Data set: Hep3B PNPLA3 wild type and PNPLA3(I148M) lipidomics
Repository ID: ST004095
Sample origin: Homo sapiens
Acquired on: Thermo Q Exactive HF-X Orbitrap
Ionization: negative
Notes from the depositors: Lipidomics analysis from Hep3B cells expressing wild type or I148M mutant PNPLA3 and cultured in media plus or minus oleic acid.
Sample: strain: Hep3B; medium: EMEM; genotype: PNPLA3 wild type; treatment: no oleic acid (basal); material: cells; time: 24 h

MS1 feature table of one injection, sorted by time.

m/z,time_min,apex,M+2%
1043.0506,7.04,4.3e4,-
748.6195,7.07,3.8e4,-
742.6317,7.12,1.6e5,-
383.1893,7.12,8.2e4,-
815.4874,7.12,8.0e4,-
294.9501,7.12,7.2e4,-
214.4062,7.12,5.5e4,-
300.9750,7.12,4.9e4,-
738.5827,7.12,4.6e4,-
725.6415,7.13,3.0e5,-
232.9862,7.13,2.0e5,-
839.6184,7.13,1.7e5,71
747.6168,7.13,1.5e5,-
283.2641,7.13,1.3e5,-
316.9475,7.13,1.2e5,-
368.9612,7.13,1.1e5,-
715.6127,7.13,9.6e4,-
446.9055,7.13,8.7e4,-
452.9223,7.13,8.4e4,-
309.2797,7.13,7.1e4,-
207.0882,7.13,6.4e4,-
582.8804,7.13,5.7e4,-
760.5853,7.13,5.1e4,-
399.1843,7.13,4.8e4,-
773.6416,7.13,4.4e4,-
296.8929,7.13,3.7e4,-
811.5818,7.15,1.5e5,-
520.9097,7.15,1.3e5,-
514.8927,7.15,7.8e4,-
1045.0661,7.15,4.6e4,-
473.2824,7.15,4.4e4,-
758.5879,7.15,4.4e4,-
744.5982,7.15,3.7e4,-
789.4715,7.27,5.6e4,-
593.4058,7.28,1.0e5,-
222.8777,7.33,3.9e5,-
299.9189,7.33,2.7e5,-
220.8770,7.33,2.6e5,-
804.5760,7.33,2.6e5,-
219.8781,7.33,2.1e5,-
216.8791,7.33,2.1e5,-
224.8798,7.33,1.6e5,-
221.8784,7.33,1.5e5,-
232.9305,7.33,1.4e5,-
233.9302,7.33,1.3e5,-
218.8774,7.33,1.3e5,-
830.5923,7.33,1.2e5,-
776.5446,7.33,9.2e4,-
207.9306,7.33,9.2e4,-
661.4389,7.33,8.4e4,-
313.2383,7.33,7.8e4,-
265.1477,7.33,6.2e4,-
202.9284,7.33,5.0e4,-
367.9066,7.33,4.8e4,-
285.9085,7.33,4.5e4,-
818.5541,7.33,4.2e4,-
303.9136,7.33,4.1e4,-
340.2030,7.33,3.8e4,-
212.9103,7.36,1.9e5,-
210.8835,7.36,4.3e4,-
691.5032,7.38,8.9e4,-
765.4713,7.39,2.8e5,11
871.1843,7.42,1.3e5,71
803.1968,7.42,6.6e4,79
407.1683,7.47,5.6e4,-
933.4896,7.48,2.3e5,13
1001.4770,7.48,9.1e4,-
691.4553,7.48,4.9e4,-
773.6414,7.48,3.7e4,-
841.6278,7.50,1.1e5,-
816.6066,7.50,7.3e4,-
1069.4630,7.50,6.7e4,-
840.5398,7.50,5.0e4,-
430.0686,7.50,4.0e4,-
1063.4470,7.50,4.0e4,-
995.4592,7.50,3.9e4,-
816.5397,7.51,9.6e4,-
214.4029,7.51,5.3e4,-
853.4877,7.55,4.7e4,-
650.4401,7.58,1.5e5,-
717.5189,7.61,2.2e5,8
506.3613,7.61,5.0e4,-
858.5485,7.65,6.2e4,-
694.4665,7.67,1.5e5,-
717.4715,7.70,1.1e5,-
624.4243,7.72,7.8e4,-
841.5025,7.75,2.6e5,-
867.5180,7.86,3.9e5,21
901.5440,7.86,4.2e4,-
853.4874,7.92,6.2e4,-
843.5180,7.93,1.8e5,18
314.1121,7.93,7.1e4,-
917.5388,7.98,4.0e4,-
652.4344,7.99,4.7e4,-
879.5025,8.09,1.2e5,16
782.5333,8.12,5.6e4,-
705.5189,8.13,1.4e5,13
901.5451,8.16,9.4e4,-
903.5580,8.16,5.2e4,-
1243.7157,8.20,6.7e4,-
779.4710,8.20,3.8e4,-
767.4874,8.21,4.8e4,-
829.4873,8.23,3.6e5,14
804.4824,8.23,4.1e4,-
866.5553,8.24,9.2e4,-
842.5553,8.26,2.7e5,-
869.5744,8.26,4.9e4,-
843.5175,8.30,1.6e5,-
868.5701,8.32,1.1e5,-
228.9053,8.33,3.1e5,-
901.5448,8.33,7.6e4,-
754.5025,8.33,5.8e4,-
778.5024,8.35,6.7e4,-
896.5449,8.35,6.3e4,-
690.4507,8.38,9.7e4,-
721.4861,8.38,6.7e4,-
691.4548,8.39,1.3e5,-
844.5672,8.39,6.8e4,-
731.4877,8.39,6.0e4,-
735.5300,8.39,5.4e4,-
818.5543,8.39,5.3e4,-
820.5697,8.39,4.3e4,-
708.4837,8.41,7.4e4,-
791.4870,8.41,7.0e4,-
897.5482,8.41,4.3e4,-
763.5605,8.42,1.1e5,-
1082.6473,8.42,9.1e4,27
1269.7313,8.44,2.0e5,25
780.5182,8.45,9.0e4,-
808.4916,8.45,4.0e4,-
329.0324,8.48,1.7e5,-
731.5346,8.48,1.1e5,-
212.9643,8.48,4.9e4,-
804.5190,8.50,5.3e4,-
781.5235,8.50,5.1e4,-
520.3769,8.51,2.3e5,-
769.5047,8.51,1.5e5,-
945.2025,8.53,1.4e5,80
223.0279,8.53,5.1e4,-
1040.6370,8.54,1.9e5,19
920.5955,8.54,1.5e5,20
864.5006,8.54,7.7e4,-
877.2155,8.54,7.6e4,74
764.4986,8.54,5.5e4,-
355.3216,8.56,5.6e4,-
678.4502,8.56,5.4e4,-
717.4712,8.59,1.9e5,-
761.5452,8.61,2.9e5,-
734.4987,8.61,6.4e4,-
348.9538,8.62,5.8e4,-
550.3875,8.64,8.0e4,-
867.5037,8.64,4.5e4,-
748.5045,8.68,4.1e4,-
869.5340,8.70,2.3e5,17
693.4706,8.70,1.4e5,-
522.3928,8.70,7.0e4,-
891.5191,8.70,5.2e4,-
901.5452,8.72,1.2e5,-
872.5441,8.72,1.1e5,25
905.5178,8.72,6.1e4,-
594.4343,8.72,5.8e4,-
958.5028,8.72,4.0e4,-
275.0762,8.73,7.8e4,-
767.4871,8.73,4.9e4,-
763.5105,8.73,4.4e4,-
666.4506,8.75,1.9e5,-
861.4907,8.75,1.3e5,-
843.5579,8.75,8.8e4,-
691.5547,8.75,6.7e4,-
250.9643,8.75,5.1e4,-
610.4451,8.76,1.8e5,-
718.5742,8.76,1.4e5,-
264.9342,8.76,9.2e4,-
929.4770,8.76,4.1e4,-
1167.7001,8.78,3.0e5,24
815.5609,8.78,1.3e5,-
893.5188,8.78,1.2e5,-
762.5083,8.78,7.5e4,-
846.5308,8.78,5.9e4,-
243.1598,8.78,5.2e4,-
823.4875,8.78,4.3e4,-
845.5323,8.78,4.1e4,-
1066.6525,8.79,3.6e5,25
802.4638,8.79,1.1e5,-
236.9297,8.79,5.8e4,-
297.0588,8.79,5.4e4,-
530.3095,8.79,3.9e4,-
242.9943,8.81,5.7e4,-
870.4506,8.81,4.8e4,-
701.5839,8.82,3.8e5,-
923.4915,8.82,9.1e4,-
784.4915,8.82,8.8e4,-
816.5639,8.82,8.3e4,-
949.4737,8.82,8.1e4,-
595.3248,8.84,5.4e4,-
234.9291,8.84,4.0e4,-
227.0920,8.84,3.9e4,-
271.0158,8.85,3.0e5,-
681.6150,8.87,1.0e5,-
839.6183,8.87,9.8e4,-
